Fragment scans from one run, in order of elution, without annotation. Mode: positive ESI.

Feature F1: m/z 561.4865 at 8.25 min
strong (>30%): 105.0702 107.0857 109.1014 111.1171 119.0857 121.1013 123.1170 133.1011 135.1167 147.1169 149.1327 161.1325 163.1482 175.1479 245.2260
medium (5-30%): 111.0808 123.0803 125.0963 137.0962 137.1325 151.1117 153.1276 165.1272 165.1636 179.1430 189.1638 227.1990 263.2366

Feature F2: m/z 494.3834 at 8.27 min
strong (>30%): 105.0338 163.0752 297.2784
medium (5-30%): 111.1171 149.0596 309.1048 311.2938 365.1675
weak (<5%): 109.1015 253.0416

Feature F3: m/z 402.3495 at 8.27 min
strong (>30%): 137.0597 138.0675 177.0909 402.3488
medium (5-30%): 136.0519 150.0675 163.0753 191.1063
weak (<5%): 192.1142

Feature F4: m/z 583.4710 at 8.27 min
strong (>30%): 105.0702 107.0858 109.1015 119.0857 121.1013 133.1013 135.1168 147.1167 149.1324 161.1323
medium (5-30%): 117.0700 123.1172 129.0699 131.0856 145.1011 149.0961 157.1009 159.1170 163.1480 171.1169 173.1324 175.1118 175.1479 185.1322 199.1489 241.1947 259.2052 447.3478

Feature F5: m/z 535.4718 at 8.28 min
strong (>30%): 109.1015 121.1011 123.1169 135.1168 137.1325 147.1166 173.1324
medium (5-30%): 105.0704 107.0859 117.0697 119.0858 131.0856 133.1010 145.1013 149.0966 149.1327 151.1478 159.1169 161.1321 163.1117 163.1483 177.1281 187.1479 191.1419 223.1692 260.2383 279.2310 447.3466

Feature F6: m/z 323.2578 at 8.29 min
strong (>30%): 107.0857 109.1015 121.1014 123.1170 125.0960 133.1010 135.1167 147.1167 149.1325 151.1121 161.1325 163.1116 277.2169
medium (5-30%): 105.0700 111.0809 119.0856 135.0803 153.0903 153.1280 159.1160 163.1477 165.1273 171.1160 175.1478 179.1432 241.1954 259.2056 277.2453

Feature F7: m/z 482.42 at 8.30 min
strong (>30%): 109.1014 121.1013 123.1169 139.1116 245.2260 263.2367 401.3407
medium (5-30%): 105.0700 107.0858 111.1171 119.0856 133.1012 135.1168 137.1324 147.1168 149.1324 151.1480 157.1221 159.1166 161.1323 163.1479 173.1318 175.1478 185.1536 189.1640 243.2106 261.2210 419.3513

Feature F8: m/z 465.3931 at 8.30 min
strong (>30%): 109.1015 121.1013 123.1169 139.1116 245.2260 263.2366
medium (5-30%): 105.0701 107.0859 111.1172 119.0857 133.1012 135.1167 137.1326 147.1168 149.1323 151.1478 159.1166 161.1323 163.1479 173.1322 175.1480 185.1535 189.1640 243.2102 261.2209 401.3409 419.3500 424.3302

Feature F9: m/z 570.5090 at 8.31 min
strong (>30%): 279.2315
medium (5-30%): 107.0857 109.1014 121.1014 123.1166 133.1013 135.1164 137.1324 139.1120 147.1170 149.0962 149.1324 151.1480 159.1168 161.1319 163.1118 167.1066 173.1322 181.1217 209.1170 243.2101 261.2215
weak (<5%): 119.0856 131.0857 145.1010 195.1390 209.1536 279.2007

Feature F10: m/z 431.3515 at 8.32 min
strong (>30%): 167.0701
medium (5-30%): 151.0753 165.0546 165.0908 177.0909 179.0703 181.0859 189.0909 193.0858 203.1065 207.1013 217.1221 221.1172 431.3511
weak (<5%): 109.1014 179.1063 191.1064 235.1325

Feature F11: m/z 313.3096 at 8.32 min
strong (>30%): 103.0757 257.2471 285.2784
medium (5-30%): 101.0601 107.0857 109.1014 111.0807 117.0911 121.1015 123.1170 125.0962 131.1066 135.1162 139.1116 145.1219 149.1322 159.1381 163.1479 173.1532 187.1700 201.1849
weak (<5%): 137.1331 167.1427 181.1584 215.1997

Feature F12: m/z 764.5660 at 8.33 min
strong (>30%): 764.5601
medium (5-30%): 307.2632 308.2660
weak (<5%): 133.0854 307.2285 317.8776 330.2533

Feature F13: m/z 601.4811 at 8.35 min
strong (>30%): 317.1719 601.4794
medium (5-30%): 319.1073 319.2242
weak (<5%): 555.3206

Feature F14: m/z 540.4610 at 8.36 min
strong (>30%): 101.0601 113.0599 133.1012 175.1117 193.1222 211.1327
medium (5-30%): 105.0701 119.0857 129.0549 147.1167 151.1119 157.1012 165.1274
weak (<5%): 121.0648 125.0600 138.0911 156.1018 499.2756

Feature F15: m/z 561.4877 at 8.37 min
strong (>30%): 107.0859 109.1014 121.1013 123.1169 135.1168 137.1325 149.1325 173.1322
medium (5-30%): 105.0702 111.0807 111.1170 119.0858 131.0856 133.1010 145.1009 147.1167 149.0962 151.1481 159.1166 161.1325 163.1117 163.1478 177.1272 187.1480 191.1424 195.1382 265.2529 279.2321

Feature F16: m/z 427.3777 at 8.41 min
strong (>30%): 109.1015 125.0962
medium (5-30%): 107.0858 111.1171 121.1015 123.1170 137.1322 139.1117 143.1068 171.1376 239.2366
weak (<5%): 125.1326 151.1481 203.1279 221.2264 257.2485

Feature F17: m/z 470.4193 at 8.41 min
strong (>30%): 109.1014 121.1013 125.0962 135.1168 247.2416 265.2523
medium (5-30%): 107.0858 111.0804 111.1171 123.1168 127.0754 137.1321 139.1117 143.1068 149.1324 151.1479 163.1481 165.1640 171.1377 177.1638 245.2258 263.2361 371.3297 389.3408 407.3516
weak (<5%): 153.1272 403.3585 421.3669

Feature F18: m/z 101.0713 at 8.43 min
strong (>30%): 101.0349 101.0713 101.1077
medium (5-30%): 101.0792

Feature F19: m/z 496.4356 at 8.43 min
strong (>30%): 107.0857 109.1015 135.1169 153.1273 263.2362
medium (5-30%): 105.0703 111.0806 111.1172 119.0856 121.1012 123.1168 125.0965 133.1010 137.1324 143.1067 147.1167 149.1325 151.1481 161.1324 163.1478 175.1482 189.1638 199.1694 243.2104 245.2259 261.2210 415.3556 433.3663

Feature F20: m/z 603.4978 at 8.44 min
strong (>30%): 107.0858 109.1014 119.0857 121.1013 133.1011 135.1168 139.1116 147.1168 149.1324 161.1323 277.2159 319.1876
medium (5-30%): 105.0702 117.0699 123.1170 125.0962 131.0856 145.1012 149.0960 159.1168 163.1479 171.1163 173.1324 175.1479 185.1324 187.1480 241.1949 259.2054

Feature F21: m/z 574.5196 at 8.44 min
strong (>30%): 276.2683
medium (5-30%): 105.0702 107.0859 109.1015 119.0858 121.1014 123.1169 133.1012 135.1167 147.1167 149.1325 161.1323 163.1479 171.1168 189.1273 207.1379 217.1950 241.1947 259.2057 259.2416 261.1463 277.2159 294.2787
weak (<5%): 135.0806 149.0963 175.1481 193.1225 231.1743

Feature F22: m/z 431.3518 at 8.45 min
strong (>30%): 151.0757 167.0702
medium (5-30%): 109.1015 111.1170 123.1170 125.0596 137.0597 165.0549 165.0910 175.1117 177.0912 179.0705 179.1068 189.0902 193.0861 193.1230 203.1066 207.1009 217.1222 221.1165 235.1321 385.3455 389.3415 403.3563 431.3517
weak (<5%): 145.1016 191.1069 205.1219

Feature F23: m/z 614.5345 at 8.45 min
strong (>30%): 109.1014 149.1327 155.1065 173.1171 195.1379 277.2159
medium (5-30%): 111.0807 119.0856 121.1012 125.0957 133.1010 135.1169 159.1165 165.1272 177.1270 201.1480 259.2067 295.2260
weak (<5%): 107.0856 117.0913 123.1164 137.0956 145.1008 147.1169 151.1117 161.1330 217.1438 249.2208

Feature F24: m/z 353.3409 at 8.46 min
strong (>30%): 107.0857 109.1014 121.1013 125.0963 135.1168 139.1117 149.1325 153.1274 163.1480 177.1636 247.2418 265.2522
medium (5-30%): 111.0808 111.1172 115.0756 123.1169 125.1329 129.0908 137.1322 143.1064 151.1478 165.1639 167.1430 181.1586 191.1792 195.1748 205.1946 209.1895

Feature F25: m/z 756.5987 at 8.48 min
strong (>30%): 262.2524 276.2683
medium (5-30%): 121.1010 259.2399 365.1380 365.2693 412.3609 715.6582
weak (<5%): 111.1170 123.0809 136.1078 199.9735

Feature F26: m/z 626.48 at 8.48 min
strong (>30%): 345.2396 346.2428 626.4852
weak (<5%): 115.0753 117.0915 321.2390 343.2206 344.2240 347.2564 389.2498 447.2913 505.3335 563.3751 621.4173 622.4180

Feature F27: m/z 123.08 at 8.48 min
strong (>30%): 123.0796 123.0918
medium (5-30%): 123.0668 123.1168

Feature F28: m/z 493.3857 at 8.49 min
strong (>30%): 381.2606 493.3858
medium (5-30%): 269.1359

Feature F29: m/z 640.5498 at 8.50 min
strong (>30%): 109.1014 121.1012 135.1167 149.1324 155.1064 159.1167 173.1172 195.1378 277.2157
medium (5-30%): 105.0702 107.0858 111.0807 113.0963 117.0700 119.0855 125.0962 133.1011 137.0956 147.1166 149.0959 151.1113 165.1270 167.1062 177.1275 201.1484 259.2050 265.2523 295.2264

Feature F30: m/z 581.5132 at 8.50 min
strong (>30%): 107.0858 109.1014 111.1171 121.1015 123.1171 125.1326 133.1013 135.1169 141.1272 147.1169 149.1321 151.1117 161.1320 175.1483 245.2259 253.2522 263.2352
medium (5-30%): 105.0700 119.0857 137.0961 139.1116 163.1475 165.1272 179.1431 189.1632 281.2474 282.2782 299.2581

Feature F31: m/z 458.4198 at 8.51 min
strong (>30%): 109.1015 123.1169 139.1117 239.2367
medium (5-30%): 111.1171 121.1014 137.1325 151.1481 157.1223 185.1537 221.2265 257.2469
weak (<5%): 125.1331 139.1479 165.1633 447.3475

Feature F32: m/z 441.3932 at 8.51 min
strong (>30%): 109.1015 121.1013 123.1169 139.1116
medium (5-30%): 111.1171 125.1327 137.1325 151.1481 157.1223 185.1532 221.2255 239.2366 257.2473
weak (<5%): 165.1637 400.3652

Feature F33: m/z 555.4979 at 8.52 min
strong (>30%): 109.1014 111.1172 119.0859 121.1012 123.1169 133.1013 141.1274 147.1167 149.1325 151.1119 155.1429 161.1320 163.1480 179.1430 245.2261 263.2361
medium (5-30%): 105.0702 107.0857 125.1327 135.1168 137.1325 139.1115 165.1273 175.1480 189.1636 193.1586 253.2525 281.2467

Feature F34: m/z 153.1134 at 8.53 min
strong (>30%): 112.0872 136.0869 153.1134
medium (5-30%): 110.0715 111.0799 111.0918 135.1169
weak (<5%): 101.0104 107.0859 109.0762 117.9598 126.1026

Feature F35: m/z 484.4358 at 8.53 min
strong (>30%): 121.1013 135.1168 139.1117 265.2521 403.3565 421.3673
medium (5-30%): 107.0858 109.1014 111.1171 123.1169 137.1323 149.1324 151.1483 157.1222 163.1484 165.1636 177.1636 185.1535 245.2264 247.2417 263.2365 385.3461
weak (<5%): 111.0804 119.0858 127.0753 137.0960 147.1169 153.1272

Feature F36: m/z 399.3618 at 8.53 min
strong (>30%): 109.0651 399.3612
medium (5-30%): 107.0858 109.1013 121.1013 123.0805 123.1170 135.1170 145.1012 149.1319 159.1172 163.1113 163.1482 177.1275 241.1934 303.3042 381.3513
weak (<5%): 111.1169 119.0856 133.1008 137.1325 147.1163 187.1477 191.1430 199.1481 227.1789

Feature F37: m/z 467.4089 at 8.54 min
strong (>30%): 109.1014 121.1013 135.1168 139.1117
medium (5-30%): 107.0858 111.1171 119.0858 123.1170 137.1325 149.1326 153.1273 157.1222 163.1479 177.1635 245.2260 247.2418 263.2364 265.2523 385.3465 403.3570 421.3671
weak (<5%): 111.0808 137.0960 151.1477 185.1534 191.1794

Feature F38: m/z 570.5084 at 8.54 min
strong (>30%): 183.1378 251.2366 279.2314
medium (5-30%): 107.0856 109.1015 121.1013 123.1169 125.0965 133.1013 135.1169 137.1326 139.1118 141.1272 149.1326 151.1486 153.1273 163.1474 169.1221 169.1586 173.1324 233.2260 243.2109 261.2211
weak (<5%): 131.0857 159.1171 163.1118 167.1063 177.1634

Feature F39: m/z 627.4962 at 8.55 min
strong (>30%): 627.4951
medium (5-30%): 347.2549 349.2707
weak (<5%): 237.0797 301.2122 304.2626 306.2782 319.2234 321.2413 345.2384 346.2416

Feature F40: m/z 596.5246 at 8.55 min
strong (>30%): 183.1378 251.2364 279.2317
medium (5-30%): 107.0859 109.1016 119.0858 121.1013 123.1170 135.1170 137.0961 137.1321 141.1271 147.1172 149.0961 149.1320 151.1480 153.1269 159.1165 161.1321 163.1119 163.1484 165.1272 169.1585 173.1330 177.1275 233.2268 243.2116 261.2207

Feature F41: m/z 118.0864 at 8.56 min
strong (>30%): 118.0865
medium (5-30%): 100.1123

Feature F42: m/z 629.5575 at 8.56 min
strong (>30%): 317.1719 347.2553 348.2587 349.2620
medium (5-30%): 350.2743
weak (<5%): 351.2779 411.3620

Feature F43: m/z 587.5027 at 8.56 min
strong (>30%): 107.0859 109.1015 121.1014 123.1169 133.1011 135.1168 137.1324 149.1324 161.1324 173.1323
medium (5-30%): 105.0701 119.0858 123.0804 131.0856 137.0961 145.1009 147.1166 149.0961 151.1482 159.1168 163.1115 163.1480 175.1481 177.1273 177.1633 187.1480 243.2103 261.2209

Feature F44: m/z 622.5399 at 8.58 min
strong (>30%): 109.1014 261.2209 279.2315
medium (5-30%): 107.0858 119.0857 121.1013 123.1169 131.0855 133.1012 135.1168 137.1324 139.1116 147.1167 149.0960 149.1324 151.1479 159.1167 161.1323 163.1115 163.1479 173.1321 177.1273 177.1634 187.1479 233.2260 243.2105 251.2366 307.2626

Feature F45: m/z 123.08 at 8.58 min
strong (>30%): 123.0794
weak (<5%): 117.3721

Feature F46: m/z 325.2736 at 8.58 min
strong (>30%): 107.0860 109.1016 121.1014 123.1168 135.1169 139.1116 149.1326 261.2208 279.2316
medium (5-30%): 111.1171 119.0857 125.0964 131.0856 133.1012 137.1326 145.1011 147.1168 149.0959 153.1275 159.1167 161.1324 163.1482 167.1430 173.1323 187.1480 233.2261 243.2102 251.2376

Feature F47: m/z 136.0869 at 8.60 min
strong (>30%): 136.0869
medium (5-30%): 109.0763 119.0607
weak (<5%): 107.0607 108.0890 109.0112 121.0641 121.0885

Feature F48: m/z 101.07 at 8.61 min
strong (>30%): 101.0349 101.0714 101.1076

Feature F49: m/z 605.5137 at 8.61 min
strong (>30%): 107.0858 109.1014 121.1014 123.1169 125.0962 135.1168 137.1323 149.1324 173.1323 243.2103 261.2208 279.2314
medium (5-30%): 105.0702 119.0858 131.0856 133.1010 145.1013 147.1167 149.0959 151.1481 153.1275 155.1063 159.1165 161.1323 163.1478 173.1170 177.1275 177.1636

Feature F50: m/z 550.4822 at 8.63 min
strong (>30%): 107.0858 109.1014 119.0857 121.1013 123.1169 133.1012 135.1167 147.1167 149.1325 161.1323 163.1478 171.1167 189.1269 193.1220 207.1378 217.1948 241.1947 259.2050 276.2688 277.2160
medium (5-30%): 105.0700 131.0856 135.0811 157.1009 161.0963 175.1119 175.1477 231.1755

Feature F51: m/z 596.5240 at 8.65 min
strong (>30%): 105.0703 107.0859 109.1015 119.0856 121.1013 123.1169 133.1013 135.1168 147.1168 149.1324 159.1166 161.1324 163.1480 175.1481 217.1949 241.1948 259.2053 277.2160 305.2468
medium (5-30%): 125.0964 131.0859 145.1012 171.1167 173.1323 177.1274 185.1327 199.1476 231.2106

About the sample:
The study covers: Homo sapiens, Felis catus
MS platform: qExactive
Method: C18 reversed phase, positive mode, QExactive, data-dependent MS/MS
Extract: 70% methanol swab extract
Project: Fermentation Festival Samples GNPS
Tags: Fermentation
